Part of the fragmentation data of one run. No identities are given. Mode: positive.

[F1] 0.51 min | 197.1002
<productMz>81.034 83.049 87.044 89.062 96.044 101.058 102.064 132.044 194.029 197.099</productMz>
<relInt>3.49 13.63 3.33 3.80 100.00 32.64 10.78 5.07 4.44 57.06</relInt>

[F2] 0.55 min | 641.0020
<productMz>300.066 314.990 334.984 388.957 462.824 466.227 478.994 553.029 602.015 641.002</productMz>
<relInt>42.85 59.72 33.76 35.06 37.67 44.17 36.35 32.47 57.13 100.00</relInt>

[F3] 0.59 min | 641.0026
<productMz>185.953 316.940 328.966 397.042 517.934 522.003 525.516 582.010 595.862 640.999</productMz>
<relInt>62.70 44.78 37.30 40.31 41.80 55.22 43.29 58.20 40.31 100.00</relInt>

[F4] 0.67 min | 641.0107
<productMz>229.943 237.007 239.065 390.932 409.855 455.766 502.957 596.833 602.015 641.010</productMz>
<relInt>28.71 33.67 24.76 23.77 32.67 30.69 28.71 35.64 30.69 100.00</relInt>

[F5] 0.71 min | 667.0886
<productMz>227.922 312.277 321.881 382.225 420.036 476.004 601.396 616.732 622.030 623.029</productMz>
<relInt>17.52 9.06 9.36 9.67 9.67 10.27 9.97 8.76 100.00 26.88</relInt>

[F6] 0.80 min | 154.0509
<productMz>109.061 126.927 135.941 154.048</productMz>
<relInt>6.77 5.51 5.01 100.00</relInt>

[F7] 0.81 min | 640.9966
<productMz>237.014 313.053 326.048 373.966 389.988 411.753 421.705 450.379 518.208 602.009</productMz>
<relInt>58.68 65.17 54.34 52.15 65.17 63.03 58.68 67.37 65.17 100.00</relInt>

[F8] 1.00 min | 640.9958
<productMz>245.935 246.922 331.124 484.426 488.950 490.931 559.972 588.319 597.406 641.005</productMz>
<relInt>62.15 72.95 94.55 91.86 72.95 75.64 64.87 64.87 75.64 100.00</relInt>

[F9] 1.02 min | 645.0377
<productMz>254.903 336.903 402.328 419.358 442.767 487.776 498.043 554.902 586.877 602.028</productMz>
<relInt>43.64 45.47 61.81 50.92 79.99 45.47 43.64 54.56 41.83 100.00</relInt>

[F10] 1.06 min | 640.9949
<productMz>252.932 452.745 519.014 531.897 534.190 535.826 548.279 559.882 602.042 622.045</productMz>
<relInt>50.73 44.92 49.27 40.58 46.39 40.58 50.73 43.48 100.00 66.65</relInt>

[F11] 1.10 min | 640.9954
<productMz>121.980 234.896 312.996 343.869 357.834 366.356 497.393 498.017 565.510 602.014</productMz>
<relInt>69.06 69.06 61.92 100.00 59.55 66.70 66.70 71.47 78.61 78.61</relInt>

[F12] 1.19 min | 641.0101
<productMz>360.225 412.270 435.981 461.890 466.730 578.411 579.878 594.565 602.002 641.005</productMz>
<relInt>26.78 33.03 30.35 25.90 21.42 25.00 23.22 21.42 62.50 100.00</relInt>

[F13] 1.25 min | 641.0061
<productMz>221.937 290.929 313.201 416.993 532.189 542.015 580.740 598.996 602.010 640.997</productMz>
<relInt>28.20 28.20 30.76 34.18 21.36 25.63 28.20 25.63 44.43 100.00</relInt>

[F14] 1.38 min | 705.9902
<productMz>444.733 481.828 487.361 522.479 602.021 644.010 645.006 646.024 680.900 705.980</productMz>
<relInt>12.50 8.75 11.56 10.00 12.82 100.00 14.38 9.06 9.06 45.31</relInt>

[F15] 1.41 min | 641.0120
<productMz>276.904 375.975 376.911 393.818 524.467 529.090 582.010 602.018 621.211 639.009</productMz>
<relInt>31.25 30.00 32.50 51.27 31.25 41.26 56.25 100.00 36.25 36.25</relInt>

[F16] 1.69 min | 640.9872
<productMz>232.925 247.895 306.948 322.203 331.872 432.816 598.248 602.022 619.265 640.996</productMz>
<relInt>36.72 31.64 30.37 31.64 36.72 40.50 46.83 100.00 34.18 81.01</relInt>

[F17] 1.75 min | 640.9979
<productMz>252.919 409.931 464.004 507.008 508.019 519.998 538.033 596.732 602.030 641.001</productMz>
<relInt>48.44 43.75 56.25 46.88 56.25 54.69 43.75 43.75 81.25 100.00</relInt>

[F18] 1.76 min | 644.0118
<productMz>329.711 376.923 503.045 512.843 541.999 599.406 602.027 641.007 641.063 644.009</productMz>
<relInt>5.41 4.09 4.24 4.68 6.73 6.14 9.94 21.79 5.26 100.00</relInt>

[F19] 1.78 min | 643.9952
<productMz>203.054 212.911 369.992 372.301 377.772 535.516 539.818 637.988 641.001 641.503</productMz>
<relInt>34.07 37.38 29.67 39.56 32.98 29.67 36.26 32.98 100.00 46.17</relInt>

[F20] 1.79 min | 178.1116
<productMz>91.054 98.979 102.947 114.967 119.049 140.971 159.021 172.959</productMz>
<relInt>12.12 8.58 8.58 11.11 100.00 13.64 9.09 9.09</relInt>

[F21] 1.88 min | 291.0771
<productMz>121.013 197.036 218.870 221.074 231.085 247.104 275.107 287.886 289.089 291.079</productMz>
<relInt>7.67 6.85 7.12 6.30 7.95 9.04 9.04 7.40 100.00 41.65</relInt>

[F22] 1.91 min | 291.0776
<productMz>114.904 118.913 153.052 198.931 200.917 215.961 231.084 236.014 272.999 289.088</productMz>
<relInt>7.09 6.48 6.07 6.88 6.48 7.09 8.50 6.07 9.92 100.00</relInt>

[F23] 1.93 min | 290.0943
<productMz>115.007 132.997 133.966 135.044 192.098 207.020 219.017 243.041 263.909 290.095</productMz>
<relInt>24.48 27.54 23.47 34.68 30.60 32.65 24.48 37.74 40.82 100.00</relInt>

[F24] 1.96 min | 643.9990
<productMz>86.095 225.011 357.230 395.219 454.047 458.829 531.968 582.035 641.012 644.009</productMz>
<relInt>6.09 5.68 6.09 6.90 5.48 5.88 5.27 6.49 15.61 100.00</relInt>

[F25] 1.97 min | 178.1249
<productMz>84.961 119.049 122.016 136.925 142.038 155.975 168.923 172.947 178.122</productMz>
<relInt>5.77 31.59 9.06 7.14 4.67 7.14 6.87 7.14 100.00</relInt>

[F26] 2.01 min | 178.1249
<productMz>84.959 115.976 119.049 143.050 149.010 150.963 153.944 155.975 159.944 178.121</productMz>
<relInt>7.64 7.41 26.39 8.10 8.33 7.18 8.80 4.40 5.55 100.00</relInt>

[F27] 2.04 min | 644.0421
<productMz>252.934 340.104 418.930 483.153 519.944 598.962 602.029 618.252 641.001 641.493</productMz>
<relInt>31.78 30.59 48.25 31.78 29.40 34.13 76.46 32.94 100.00 55.29</relInt>

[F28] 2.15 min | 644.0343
<productMz>181.088 247.094 304.907 307.043 363.309 415.355 527.602 533.429 641.015 641.518</productMz>
<relInt>52.43 49.17 50.80 67.22 54.10 50.80 54.10 60.63 100.00 62.29</relInt>

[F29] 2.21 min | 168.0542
<productMz>84.961 102.970 121.075 126.044 126.975 139.053 143.970 146.044 155.053 168.051</productMz>
<relInt>42.46 7.69 6.84 10.25 10.54 41.02 12.82 23.36 6.84 100.00</relInt>

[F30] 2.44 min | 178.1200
<productMz>96.048 102.947 119.045 131.001 141.045 153.964 165.989 167.057 172.963 178.123</productMz>
<relInt>7.67 7.99 16.30 7.67 6.71 9.91 8.95 8.31 12.78 100.00</relInt>

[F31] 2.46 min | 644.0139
<productMz>235.059 263.101 331.813 331.974 375.064 602.027 603.020 640.942 641.000 644.007</productMz>
<relInt>10.49 9.88 13.27 11.11 11.73 16.98 12.96 10.80 29.32 100.00</relInt>

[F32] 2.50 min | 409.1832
<productMz>156.012 175.042 218.049 326.990 349.166 369.002 383.990 393.210 407.192 409.184</productMz>
<relInt>4.14 4.14 3.99 5.42 4.85 4.28 3.57 3.57 18.69 100.00</relInt>

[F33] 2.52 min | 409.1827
<productMz>349.182 350.183 351.191 407.189 409.187</productMz>
<relInt>11.44 1.98 1.26 100.00 12.61</relInt>

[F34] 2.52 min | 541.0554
<productMz>108.043 116.024 156.011 157.017 158.002 271.031 271.115 272.032 273.028 274.029</productMz>
<relInt>4.02 2.04 59.67 5.15 2.38 100.00 3.17 14.07 13.56 1.84</relInt>

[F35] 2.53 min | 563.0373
<productMz>156.010 271.030 293.014 293.101 294.015 295.011 311.020 345.002 481.254 482.264</productMz>
<relInt>1.97 6.61 100.00 1.51 15.97 10.90 4.64 2.67 2.24 2.13</relInt>

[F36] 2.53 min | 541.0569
<productMz>109.040 141.056 156.012 157.015 158.005 205.026 208.025 271.031 272.036 273.028</productMz>
<relInt>1.11 1.57 39.23 1.54 1.63 1.11 1.47 100.00 12.96 7.81</relInt>

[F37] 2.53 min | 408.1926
<productMz>349.184 350.186 351.189 408.193</productMz>
<relInt>51.62 5.08 2.41 100.00</relInt>

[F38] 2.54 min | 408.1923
<productMz>345.161 349.183 350.184 360.972 363.158 383.990 408.191</productMz>
<relInt>2.71 46.27 7.40 3.86 2.97 2.45 100.00</relInt>

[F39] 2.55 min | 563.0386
<productMz>140.015 140.951 271.030 284.089 292.972 293.015 295.010 481.265 482.271 489.293</productMz>
<relInt>5.82 6.14 9.53 7.11 5.65 100.00 19.23 12.77 8.40 5.82</relInt>

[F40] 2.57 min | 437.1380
<productMz>162.999 188.113 193.040 247.095 309.002 325.181 379.122 428.033 435.199 437.140</productMz>
<relInt>8.07 8.80 7.82 7.09 8.07 8.56 14.43 8.31 8.07 100.00</relInt>

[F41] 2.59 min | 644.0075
<productMz>241.024 317.387 383.693 423.766 582.032 602.025 628.886 640.999 641.256 644.012</productMz>
<relInt>12.61 9.80 10.08 10.36 10.08 11.77 10.36 33.89 10.36 100.00</relInt>

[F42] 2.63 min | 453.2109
<productMz>98.986 113.965 236.100 241.051 321.031 341.094 360.118 393.207 451.214 453.208</productMz>
<relInt>3.31 3.97 3.02 3.21 3.02 3.02 2.93 7.94 80.81 100.00</relInt>

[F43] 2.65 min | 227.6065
<productMz>97.062 145.019 161.035 161.067 186.955 190.050 191.101 205.093 207.058 208.222</productMz>
<relInt>37.92 59.76 40.22 31.04 32.18 57.47 36.78 100.00 81.59 36.78</relInt>

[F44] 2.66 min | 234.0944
<productMz>117.043 129.097 133.021 142.069 155.042 161.071 183.078 205.092 207.004 234.095</productMz>
<relInt>9.05 8.53 12.66 8.27 9.56 8.78 13.18 25.83 8.27 100.00</relInt>

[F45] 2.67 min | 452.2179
<productMz>257.105 280.140 298.979 304.150 354.275 393.213 394.212 452.217</productMz>
<relInt>6.01 2.96 2.96 2.96 3.20 71.20 8.09 100.00</relInt>

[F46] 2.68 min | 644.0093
<productMz>261.127 287.951 288.100 336.090 472.124 537.231 568.200 604.957 621.041 644.011</productMz>
<relInt>10.70 10.03 10.03 14.72 10.37 11.04 9.70 10.37 13.38 100.00</relInt>

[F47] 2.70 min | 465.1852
<productMz>103.036 216.991 282.121 305.950 349.182 407.141 407.189 408.194 431.172 457.058</productMz>
<relInt>5.56 4.44 4.81 4.57 24.20 5.68 100.00 19.99 4.81 4.57</relInt>

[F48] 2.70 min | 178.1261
<productMz>91.058 109.101 112.949 119.050 119.068 138.980 144.130 146.071 161.086 178.123</productMz>
<relInt>5.62 5.62 7.22 31.81 5.62 6.15 10.16 6.95 10.42 100.00</relInt>

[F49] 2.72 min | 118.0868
<productMz>74.952 118.085</productMz>
<relInt>5.55 100.00</relInt>

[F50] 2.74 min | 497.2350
<productMz>319.044 430.860 437.239 438.056 438.240 444.968 461.047 495.243 495.312 497.236</productMz>
<relInt>1.18 1.15 12.00 1.50 6.64 1.15 1.15 100.00 1.22 27.71</relInt>

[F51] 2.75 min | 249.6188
<productMz>139.053 145.060 185.077 189.044 189.136 205.082 207.055 214.012 227.104 233.066</productMz>
<relInt>16.18 18.14 23.04 16.18 19.60 16.67 37.76 19.60 100.00 36.76</relInt>

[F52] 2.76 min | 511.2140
<productMz>189.047 229.074 303.125 356.111 376.948 408.202 451.214 508.265 509.222 511.211</productMz>
<relInt>11.11 9.56 8.53 13.44 8.78 8.78 9.05 11.37 98.19 100.00</relInt>

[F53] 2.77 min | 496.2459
<productMz>437.235 438.245 496.245</productMz>
<relInt>45.68 9.41 100.00</relInt>

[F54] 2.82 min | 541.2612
<productMz>192.029 218.120 262.090 267.178 322.076 346.193 514.657 522.360 539.269 541.263</productMz>
<relInt>2.57 2.49 2.65 2.65 3.12 2.88 2.65 2.57 9.59 100.00</relInt>

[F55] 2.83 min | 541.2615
<productMz>121.098 183.093 267.016 359.001 438.223 481.265 486.929 509.755 539.267 541.260</productMz>
<relInt>2.62 2.62 3.22 2.79 3.05 16.60 2.71 3.05 58.01 100.00</relInt>

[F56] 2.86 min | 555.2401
<productMz>99.040 364.352 435.530 437.240 495.247 496.239 533.078 553.246 553.421 555.241</productMz>
<relInt>2.64 3.38 2.80 11.87 11.46 4.04 2.97 100.00 3.38 19.70</relInt>

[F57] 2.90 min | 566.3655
<productMz>87.045 89.060 131.072 133.085 177.112 221.137 547.333 548.334 564.359 566.366</productMz>
<relInt>3.33 33.84 3.24 29.27 12.99 4.68 67.24 15.33 100.00 5.51</relInt>

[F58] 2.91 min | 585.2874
<productMz>226.084 227.921 228.110 371.162 496.177 525.286 537.658 558.017 583.296 585.290</productMz>
<relInt>2.87 2.53 2.44 2.87 2.78 14.93 3.03 4.05 100.00 82.13</relInt>

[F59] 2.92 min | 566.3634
<productMz>87.045 89.059 133.085 177.112 221.136 547.332 548.336 549.350 564.360 566.367</productMz>
<relInt>4.57 39.40 38.40 17.47 6.12 72.07 19.74 5.06 100.00 7.65</relInt>

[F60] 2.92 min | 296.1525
<productMz>146.992 168.967 203.139 211.050 212.928 224.039 250.126 279.098 294.138 296.154</productMz>
<relInt>5.97 6.20 6.92 7.87 6.92 5.73 6.68 7.64 7.16 100.00</relInt>

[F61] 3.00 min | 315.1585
<productMz>163.027 183.077 184.986 224.108 247.994 251.085 271.103 293.143 307.682 315.155</productMz>
<relInt>7.02 7.02 9.87 7.02 9.21 12.28 9.43 13.16 7.68 100.00</relInt>

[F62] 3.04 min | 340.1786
<productMz>89.062 133.087 193.062 236.997 264.002 284.187 307.963 315.213 338.175 340.179</productMz>
<relInt>2.42 2.38 1.49 1.58 2.10 1.82 1.68 1.63 2.80 100.00</relInt>

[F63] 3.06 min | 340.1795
<productMz>89.060 135.117 138.127 144.072 166.093 188.106 282.136 338.173 338.206 340.177</productMz>
<relInt>4.00 2.69 2.18 2.26 2.11 2.84 2.55 2.11 2.40 100.00</relInt>

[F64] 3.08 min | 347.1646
<productMz>115.959 121.062 229.155 240.942 247.927 265.948 307.111 322.144 337.680 347.165</productMz>
<relInt>9.25 8.38 10.69 11.56 9.25 7.81 10.69 8.09 9.54 100.00</relInt>

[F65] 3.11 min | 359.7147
<productMz>89.061 133.085 166.090 177.112 188.106 210.120 251.081 337.175 351.196 351.706</productMz>
<relInt>45.50 35.45 82.54 30.69 100.00 30.16 36.51 32.28 43.92 57.67</relInt>

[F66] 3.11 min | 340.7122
<productMz>89.059 102.068 124.080 131.072 133.084 155.099 168.109 177.113 221.136 222.142</productMz>
<relInt>100.00 23.07 18.41 9.06 62.50 24.32 9.06 19.23 13.46 9.75</relInt>

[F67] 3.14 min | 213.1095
<productMz>109.100 125.987 129.931 143.997 149.935 155.049 165.979 190.985 213.109</productMz>
<relInt>9.73 11.25 7.90 6.08 6.69 8.81 10.94 5.17 100.00</relInt>

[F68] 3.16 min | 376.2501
<productMz>87.041 89.058 123.087 134.060 144.078 213.166 242.995 243.941 348.260 376.247</productMz>
<relInt>10.21 9.62 11.08 10.78 8.45 9.62 10.78 10.21 9.04 100.00</relInt>

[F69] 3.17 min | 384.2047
<productMz>89.059 133.084 177.112 188.102 210.125 232.133 277.171 373.212 381.698 384.206</productMz>
<relInt>18.63 5.13 4.23 3.82 4.15 4.47 4.72 9.84 8.95 100.00</relInt>

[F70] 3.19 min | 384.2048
<productMz>134.074 149.007 162.092 166.090 213.053 300.061 365.108 373.224 382.200 384.205</productMz>
<relInt>5.74 5.27 5.43 5.74 7.90 5.43 6.35 5.74 10.08 100.00</relInt>

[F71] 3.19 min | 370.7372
<productMz>89.059 115.011 133.085 166.086 177.108 200.133 210.117 212.876 221.142 338.998</productMz>
<relInt>100.00 13.89 29.93 13.27 41.36 13.57 17.29 11.42 27.78 21.61</relInt>

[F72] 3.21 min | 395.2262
<productMz>87.045 89.058 133.085 144.078 166.091 177.113 188.099 221.138 261.133 376.222</productMz>
<relInt>21.02 100.00 49.49 28.47 27.81 27.81 43.73 17.29 16.27 17.63</relInt>

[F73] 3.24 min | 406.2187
<productMz>89.058 144.076 166.089 177.110 286.089 395.219 395.727 403.710 404.212 406.216</productMz>
<relInt>14.03 13.26 14.54 7.21 4.89 6.30 9.39 14.54 6.69 100.00</relInt>

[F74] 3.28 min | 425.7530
<productMz>89.060 131.065 133.085 144.077 166.090 177.112 189.045 254.143 417.242 417.738</productMz>
<relInt>96.15 23.07 100.00 39.99 61.90 45.37 21.54 26.54 66.13 79.24</relInt>

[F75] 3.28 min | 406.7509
<productMz>80.055 89.058 90.065 102.070 124.081 133.086 155.096 177.112 221.138 404.246</productMz>
<relInt>42.68 84.72 32.71 38.01 19.63 100.00 27.42 63.87 66.65 25.54</relInt>

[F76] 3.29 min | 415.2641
<productMz>80.054 89.059 102.056 133.085 144.079 166.092 177.113 191.093 265.171 413.262</productMz>
<relInt>17.83 90.33 12.87 100.00 40.06 29.25 54.98 16.37 15.50 16.66</relInt>

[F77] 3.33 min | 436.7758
<productMz>89.059 133.086 144.078 155.098 166.090 177.110 199.127 221.136 331.204 435.220</productMz>
<relInt>59.62 100.00 37.35 62.65 68.07 30.13 30.42 23.50 19.89 22.89</relInt>

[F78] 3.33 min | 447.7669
<productMz>89.061 133.088 144.081 166.092 177.110 188.099 221.141 395.235 439.253 439.757</productMz>
<relInt>66.65 100.00 56.25 33.69 50.54 17.92 20.07 18.64 42.65 27.25</relInt>

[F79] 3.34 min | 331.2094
<productMz>199.047 215.890 227.199 237.074 249.166 313.113 317.323 322.054 329.194 331.209</productMz>
<relInt>2.05 1.98 2.53 2.19 1.91 2.12 2.05 2.12 15.09 100.00</relInt>

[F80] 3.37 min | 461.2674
<productMz>89.059 90.061 133.084 144.075 166.090 177.112 210.113 221.140 232.126 461.268</productMz>
<relInt>76.32 16.64 100.00 20.17 30.93 37.65 17.31 26.05 20.84 19.32</relInt>

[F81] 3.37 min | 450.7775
<productMz>87.042 89.059 133.084 155.100 177.113 199.122 202.102 221.136 309.190 352.127</productMz>
<relInt>7.63 100.00 43.38 12.71 57.62 26.78 6.78 15.43 9.66 7.29</relInt>

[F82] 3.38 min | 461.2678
<productMz>89.058 117.097 133.085 144.076 155.104 166.090 177.110 188.103 210.119 461.265</productMz>
<relInt>98.10 13.62 100.00 22.07 13.44 40.50 37.62 37.43 13.62 18.24</relInt>

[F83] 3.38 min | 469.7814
<productMz>89.060 133.087 166.092 177.113 188.105 221.133 232.128 276.149 450.257 461.266</productMz>
<relInt>100.00 43.05 75.47 33.76 84.76 39.72 55.61 31.13 39.72 69.51</relInt>

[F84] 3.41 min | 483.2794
<productMz>89.060 133.085 144.078 166.090 177.111 188.103 210.118 221.139 265.165 481.255</productMz>
<relInt>100.00 53.32 23.62 32.10 30.47 37.74 31.20 27.93 16.05 24.82</relInt>

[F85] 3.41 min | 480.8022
<productMz>89.060 133.086 144.078 166.089 177.114 188.105 221.140 265.163 472.282 479.248</productMz>
<relInt>100.00 60.84 19.95 18.51 76.90 14.90 14.66 12.74 18.51 14.66</relInt>

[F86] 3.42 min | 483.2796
<productMz>89.060 133.086 166.094 175.095 177.112 188.105 221.134 232.129 243.155 265.165</productMz>
<relInt>100.00 75.68 27.51 20.89 59.23 44.48 35.62 25.32 18.68 17.69</relInt>

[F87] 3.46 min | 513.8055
<productMz>89.057 133.086 166.092 177.113 189.043 243.152 287.144 474.809 502.815 505.297</productMz>
<relInt>52.88 100.00 54.30 73.83 23.80 24.76 20.95 19.04 28.56 83.79</relInt>

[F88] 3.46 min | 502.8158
<productMz>89.060 133.086 134.093 155.101 177.110 188.104 221.137 233.805 254.142 501.258</productMz>
<relInt>100.00 71.19 19.67 23.39 70.51 36.94 39.99 18.64 31.86 53.91</relInt>

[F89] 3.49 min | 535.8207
<productMz>89.059 133.087 144.078 177.113 193.050 232.132 408.248 524.832 527.306 527.814</productMz>
<relInt>91.47 72.66 48.10 87.74 55.67 46.23 46.23 42.46 100.00 50.00</relInt>

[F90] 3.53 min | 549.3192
<productMz>89.058 133.086 144.078 177.113 199.127 210.119 221.137 232.129 243.157 549.321</productMz>
<relInt>65.72 100.00 28.88 66.65 19.36 33.64 30.15 34.28 18.73 29.52</relInt>

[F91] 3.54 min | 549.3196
<productMz>89.060 133.088 166.091 177.110 210.115 232.130 265.167 276.153 538.823 549.311</productMz>
<relInt>80.81 100.00 17.15 33.42 42.43 22.39 13.66 18.60 16.28 27.03</relInt>

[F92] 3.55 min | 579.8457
<productMz>89.057 133.083 149.025 177.111 193.051 254.139 276.160 458.968 571.336 571.835</productMz>
<relInt>42.60 100.00 28.39 30.18 65.09 27.22 34.91 27.81 95.26 40.82</relInt>

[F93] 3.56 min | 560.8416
<productMz>89.059 124.080 133.085 155.100 177.110 193.047 221.137 243.149 309.184 549.814</productMz>
<relInt>93.31 21.34 100.00 13.15 40.21 12.66 23.82 13.89 10.92 12.16</relInt>

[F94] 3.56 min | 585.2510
<productMz>177.113 237.079 425.186 558.017 577.843 582.015 582.323 582.829 583.325 585.254</productMz>
<relInt>7.16 7.98 8.59 8.59 7.98 7.57 100.00 68.12 46.02 74.02</relInt>

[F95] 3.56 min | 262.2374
<productMz>84.965 88.076 144.052 156.101 173.137 200.200 201.207 218.198 237.085 262.235</productMz>
<relInt>11.49 9.20 10.63 11.21 10.63 39.09 9.48 9.20 9.48 100.00</relInt>

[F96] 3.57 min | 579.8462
<productMz>89.059 133.084 177.113 193.046 232.137 259.160 276.153 496.802 571.854 579.840</productMz>
<relInt>75.39 64.94 32.08 59.72 49.24 34.33 44.78 32.08 52.25 100.00</relInt>

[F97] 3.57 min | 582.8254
<productMz>133.083 194.050 423.103 532.436 571.338 571.805 579.825 579.846 580.354 582.824</productMz>
<relInt>28.74 12.04 11.79 11.55 23.83 11.55 16.95 19.15 16.45 100.00</relInt>

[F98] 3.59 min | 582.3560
<productMz>89.059 102.068 131.069 133.087 155.099 175.097 177.110 221.138 265.163 579.848</productMz>
<relInt>100.00 15.15 17.97 80.32 41.77 16.46 52.39 31.40 26.42 19.26</relInt>

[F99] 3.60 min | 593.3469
<productMz>89.059 133.085 177.112 188.102 221.136 252.159 265.171 488.226 589.822 591.382</productMz>
<relInt>81.98 100.00 40.19 18.68 20.25 12.02 12.02 13.93 22.47 22.16</relInt>

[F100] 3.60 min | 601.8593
<productMz>89.059 113.058 144.075 177.119 558.251 560.766 593.338 599.375 600.166 601.858</productMz>
<relInt>57.57 21.22 20.61 33.33 20.61 22.42 39.40 28.49 24.85 100.00</relInt>

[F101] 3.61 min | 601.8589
<productMz>89.060 133.083 177.110 181.841 298.169 573.790 593.351 593.451 593.855 601.851</productMz>
<relInt>100.00 87.11 89.11 40.60 66.36 41.58 47.53 54.44 45.56 85.16</relInt>

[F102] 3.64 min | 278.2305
<productMz>86.060 132.101 162.110 165.090 186.183 187.182 252.060 255.088 267.984 278.234</productMz>
<relInt>6.81 7.03 5.05 5.71 44.38 5.05 6.59 7.47 7.03 100.00</relInt>

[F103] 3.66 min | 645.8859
<productMz>89.059 221.144 232.130 243.127 254.142 355.223 637.864 638.388 643.395 644.007</productMz>
<relInt>100.00 37.26 66.35 43.63 69.06 37.26 68.15 35.46 44.53 59.98</relInt>

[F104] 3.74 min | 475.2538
<productMz>89.059 133.094 142.951 261.117 261.981 327.098 331.173 387.112 453.031 475.249</productMz>
<relInt>27.03 7.82 8.06 8.77 8.29 8.06 13.27 11.14 8.06 100.00</relInt>

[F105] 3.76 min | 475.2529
<productMz>80.055 89.059 124.085 133.087 155.099 177.111 199.128 204.770 429.898 475.251</productMz>
<relInt>10.59 13.53 15.30 19.12 13.82 9.70 10.00 17.05 10.88 100.00</relInt>

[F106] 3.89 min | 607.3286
<productMz>225.102 285.114 301.156 482.276 484.202 505.006 565.029 580.659 601.536 607.325</productMz>
<relInt>6.88 8.60 9.83 7.37 7.86 8.36 8.60 8.60 9.09 100.00</relInt>

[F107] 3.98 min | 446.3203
<productMz>128.069 136.060 269.190 334.734 348.410 426.301 427.244 427.310 428.316 430.343</productMz>
<relInt>17.36 10.47 14.88 11.30 10.74 49.85 12.12 14.88 100.00 12.12</relInt>

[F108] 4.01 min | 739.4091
<productMz>189.123 215.131 216.128 259.118 341.065 508.977 627.384 728.484 736.127 739.413</productMz>
<relInt>11.29 21.62 10.32 12.59 11.29 13.55 12.26 10.32 10.97 100.00</relInt>

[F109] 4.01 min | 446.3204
<productMz>133.090 136.057 142.088 147.083 160.096 260.186 426.304 427.309 428.313 429.325</productMz>
<relInt>8.15 10.08 8.37 10.52 16.09 7.51 100.00 12.66 57.71 33.91</relInt>

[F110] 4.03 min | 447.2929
<productMz>128.069 136.060 189.997 229.178 272.213 427.293 428.318 429.325 445.282 447.298</productMz>
<relInt>8.74 11.98 6.31 6.79 5.66 6.63 69.58 20.54 5.50 100.00</relInt>

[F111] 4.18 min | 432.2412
<productMz>132.008 146.029 228.106 244.136 293.212 314.152 414.235 415.222 430.320 432.240</productMz>
<relInt>12.82 12.40 13.23 21.42 27.73 14.28 40.75 12.40 16.81 100.00</relInt>

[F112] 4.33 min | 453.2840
<productMz>121.067 127.993 157.062 217.097 351.250 391.211 393.260 407.273 411.724 453.285</productMz>
<relInt>11.40 7.25 11.14 10.10 8.55 6.99 8.81 9.07 8.55 100.00</relInt>

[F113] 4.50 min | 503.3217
<productMz>95.083 135.117 198.141 201.122 215.044 216.105 221.003 438.490 486.313 503.317</productMz>
<relInt>10.96 12.67 16.10 9.59 9.93 11.65 19.86 12.33 10.61 100.00</relInt>

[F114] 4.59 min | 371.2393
<productMz>119.049 135.123 171.011 185.088 229.921 242.926 247.933 328.999 369.193 371.244</productMz>
<relInt>9.39 13.27 9.71 11.65 12.62 10.36 13.92 9.39 10.03 100.00</relInt>

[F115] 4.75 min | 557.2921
<productMz>99.079 117.091 143.084 182.995 200.083 332.196 480.350 501.044 541.393 557.296</productMz>
<relInt>7.89 14.18 9.23 11.04 7.43 7.43 7.43 7.43 18.24 100.00</relInt>

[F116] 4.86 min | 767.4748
<productMz>123.112 181.160 197.018 216.899 351.161 495.085 615.970 695.452 715.958 767.478</productMz>
<relInt>11.26 11.94 10.58 12.62 10.92 11.60 10.58 10.58 10.92 100.00</relInt>

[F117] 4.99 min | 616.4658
<productMz>212.915 228.913 243.939 245.939 246.923 247.930 254.923 267.940 290.927 616.468</productMz>
<relInt>41.41 52.73 69.92 53.52 85.55 57.42 49.61 80.47 45.31 100.00</relInt>

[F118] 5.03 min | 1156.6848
<productMz>232.095 339.164 425.239 443.252 538.328 556.332 669.419 945.527 946.523 1156.678</productMz>
<relInt>11.89 12.83 14.34 11.51 13.96 13.39 12.83 18.68 11.89 100.00</relInt>

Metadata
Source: Homo sapiens
Acquired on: maXis impact HD
This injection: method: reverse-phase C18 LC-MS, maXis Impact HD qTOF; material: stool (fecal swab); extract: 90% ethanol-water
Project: American Gut Phase 1 - Metabolomics
